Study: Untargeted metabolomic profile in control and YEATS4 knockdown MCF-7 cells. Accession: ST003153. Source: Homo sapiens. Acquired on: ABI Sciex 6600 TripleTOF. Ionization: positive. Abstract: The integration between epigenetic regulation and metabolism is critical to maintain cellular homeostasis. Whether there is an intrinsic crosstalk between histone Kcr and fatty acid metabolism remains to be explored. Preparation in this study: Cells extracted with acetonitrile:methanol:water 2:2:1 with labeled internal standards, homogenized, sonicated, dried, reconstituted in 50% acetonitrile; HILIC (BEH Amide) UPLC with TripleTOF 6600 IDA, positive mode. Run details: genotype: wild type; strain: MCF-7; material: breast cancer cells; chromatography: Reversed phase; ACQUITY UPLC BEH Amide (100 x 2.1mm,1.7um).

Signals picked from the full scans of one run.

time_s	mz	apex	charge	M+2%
327	454.168	1.7e3	-	-
327	102.935	1.5e3	-	-
327	610.208	1.3e3	-	-
327	115.053	5.4e3	-	-
327	204.130	2.3e3	-	-
327	513.149	2.2e3	-	-
328	158.122	5.1e3	-	-
328	152.027	3.9e3	-	-
328	225.216	1.4e3	-	-
328	610.217	1.3e3	-	-
329	189.129	1.2e4	-	-
329	502.126	3.9e3	-	-
329	148.046	3.5e3	-	-
329	126.095	3.3e3	-	-
329	160.102	2.9e3	-	-
329	172.036	1.8e3	-	-
329	116.074	5.7e3	-	-
329	174.013	4.2e3	-	-
329	277.082	3.9e3	-	-
329	279.170	3.0e3	-	-
329	218.042	2.6e3	-	-
329	192.022	2.1e3	-	-
329	371.332	1.6e3	-	-
329	720.359	1.5e3	-	-
329	257.134	1.3e3	-	-
330	84.046	1.2e4	-	-
330	136.052	1.1e4	1	-
330	299.064	9.1e3	-	-
330	180.009	6.9e3	-	-
330	175.124	6.2e3	-	-
330	184.079	6.0e3	-	-
330	147.080	5.5e3	-	-
330	70.067	5.1e3	-	-
330	211.112	4.9e3	-	-
330	156.081	4.3e3	-	-
330	176.045	3.2e3	-	-
330	742.348	3.0e3	-	-
330	110.074	2.9e3	-	-
330	399.159	1.9e3	-	-
330	471.225	1.8e3	-	-
